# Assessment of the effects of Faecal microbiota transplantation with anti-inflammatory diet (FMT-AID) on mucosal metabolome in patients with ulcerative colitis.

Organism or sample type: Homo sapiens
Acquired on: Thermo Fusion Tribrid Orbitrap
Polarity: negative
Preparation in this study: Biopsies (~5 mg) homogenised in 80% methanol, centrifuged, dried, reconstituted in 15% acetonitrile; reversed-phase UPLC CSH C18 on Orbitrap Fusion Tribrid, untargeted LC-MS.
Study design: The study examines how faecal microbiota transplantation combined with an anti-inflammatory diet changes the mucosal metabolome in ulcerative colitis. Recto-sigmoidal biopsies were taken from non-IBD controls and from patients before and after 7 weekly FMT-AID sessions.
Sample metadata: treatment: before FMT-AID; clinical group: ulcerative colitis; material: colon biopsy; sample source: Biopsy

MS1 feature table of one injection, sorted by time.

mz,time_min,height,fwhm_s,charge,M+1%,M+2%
381.8118,0.93,6.0e4,9,-,-,-
438.9815,0.93,6.0e4,12,-,-,-
260.9336,0.93,5.0e4,7,-,-,-
388.0652,0.93,4.4e4,12,-,-,-
343.0203,0.93,4.2e4,12,-,-,-
259.0293,0.93,3.9e4,26,-,-,-
369.9770,0.93,3.7e4,28,-,-,-
290.0883,0.93,3.5e4,16,-,-,-
496.0032,0.93,3.4e4,14,-,-,-
236.0236,0.93,3.3e4,12,-,-,-
396.8876,0.93,3.2e4,18,-,-,-
159.9652,0.93,3.1e4,9,-,-,-
306.9394,0.93,3.1e4,16,-,-,-
124.9913,0.93,3.1e4,19,-,-,-
321.8087,0.93,3.0e4,37,-,-,-
510.8593,0.93,3.0e4,7,-,-,-
326.0651,0.93,2.9e4,14,-,-,-
98.9557,0.93,2.7e4,9,-,-,-
268.9162,0.93,2.7e4,9,-,-,-
181.9001,0.93,2.6e4,9,-,-,-
110.9756,0.93,2.6e4,7,-,-,-
199.9692,0.93,2.6e4,28,-,-,-
291.0373,0.93,2.5e4,21,-,-,-
190.9518,0.93,2.5e4,23,-,-,-
374.9054,0.93,2.4e4,9,-,-,-
431.0362,0.93,2.4e4,11,-,-,-
383.8089,0.93,2.2e4,7,-,-,-
505.0733,0.93,2.1e4,14,-,-,-
330.8706,0.93,2.0e4,7,-,-,-
303.8167,0.93,1.9e4,7,-,-,-
102.0195,0.93,1.9e4,23,-,-,-
672.9124,0.93,1.7e4,7,-,-,-
476.9584,0.96,1.1e5,12,-,-,-
259.0144,0.96,9.6e4,19,-,-,-
560.0792,0.96,8.0e4,14,-,-,-
358.9479,0.96,6.9e4,42,-,-,-
273.0384,0.96,6.0e4,25,-,-,-
301.0524,0.96,5.5e4,33,-,-,-
118.9483,0.96,5.5e4,28,-,-,-
319.8115,0.96,4.2e4,37,-,-,-
526.9978,0.96,3.0e4,7,-,-,-
268.9833,0.96,2.8e4,12,-,-,-
639.0121,0.96,2.0e4,7,-,-,-
579.0739,0.96,1.7e4,9,-,-,-
372.9945,0.96,1.6e4,37,-,-,-
126.9801,0.99,1.1e5,33,-,-,-
159.0106,0.99,7.3e4,9,-,-,-
214.9963,0.99,5.7e4,7,-,-,-
221.9025,0.99,5.2e4,12,-,-,-
267.0117,0.99,4.6e4,11,-,-,-
363.0335,0.99,4.4e4,9,-,-,-
701.1921,0.99,4.0e4,7,-,-,-
232.9395,0.99,3.8e4,12,-,-,-
423.0545,0.99,3.4e4,7,-,-,-
259.0331,0.99,3.3e4,25,-,-,-
96.9717,0.99,3.3e4,23,-,-,-
763.1925,0.99,3.0e4,11,-,-,-
447.0310,0.99,2.5e4,16,-,-,-
146.9618,0.99,1.9e4,25,-,-,-
244.0229,1.02,1.2e5,5,-,-,-
259.8763,1.02,5.0e4,14,-,-,-
173.5396,1.02,3.8e4,14,-,-,-
443.0459,1.02,3.5e4,12,-,-,-
382.0312,1.02,2.3e4,25,-,-,-
411.0561,1.05,1.0e5,5,-,-,-
535.1187,1.05,9.7e4,7,-,-,-
116.0352,1.05,8.9e4,9,-,-,-
152.0231,1.05,8.5e4,5,-,-,-
125.0010,1.05,8.5e4,18,-,-,-
89.0150,1.05,8.1e4,7,-,-,-
133.0110,1.05,8.0e4,11,-,-,-
225.0628,1.05,7.7e4,9,-,-,-
311.0380,1.05,7.2e4,11,-,-,-
89.0260,1.05,6.9e4,5,-,-,-
89.0333,1.05,6.6e4,16,-,-,-
257.8792,1.05,5.9e4,16,-,-,-
146.9966,1.05,5.6e4,7,-,-,-
217.0139,1.05,5.6e4,12,-,-,-
188.9999,1.05,4.7e4,7,-,-,-
89.0338,1.05,4.6e4,5,-,-,-
343.0523,1.05,4.4e4,9,-,-,-
114.0243,1.05,3.8e4,23,-,-,-
321.0235,1.05,3.4e4,14,-,-,-
259.0700,1.05,3.2e4,14,-,-,-
264.9889,1.05,3.0e4,11,-,-,-
211.0014,1.05,2.9e4,23,-,-,-
197.7780,1.05,2.8e4,16,-,-,-
89.0264,1.05,2.8e4,25,-,-,-
195.8057,1.05,2.7e4,23,-,-,-
80.9666,1.05,2.4e4,25,-,-,-
104.0352,1.05,2.1e4,30,-,-,-
169.9941,1.05,1.8e4,23,-,-,-
435.0895,1.08,1.2e5,11,-,-,-
161.0262,1.08,8.2e4,23,-,-,-
439.0163,1.08,6.7e4,9,-,-,-
413.0607,1.08,6.0e4,7,-,-,-
355.0551,1.08,4.6e4,9,-,-,-
133.0309,1.08,4.3e4,12,-,-,-
89.0225,1.08,3.9e4,12,-,-,-
204.0336,1.08,3.6e4,7,-,-,-
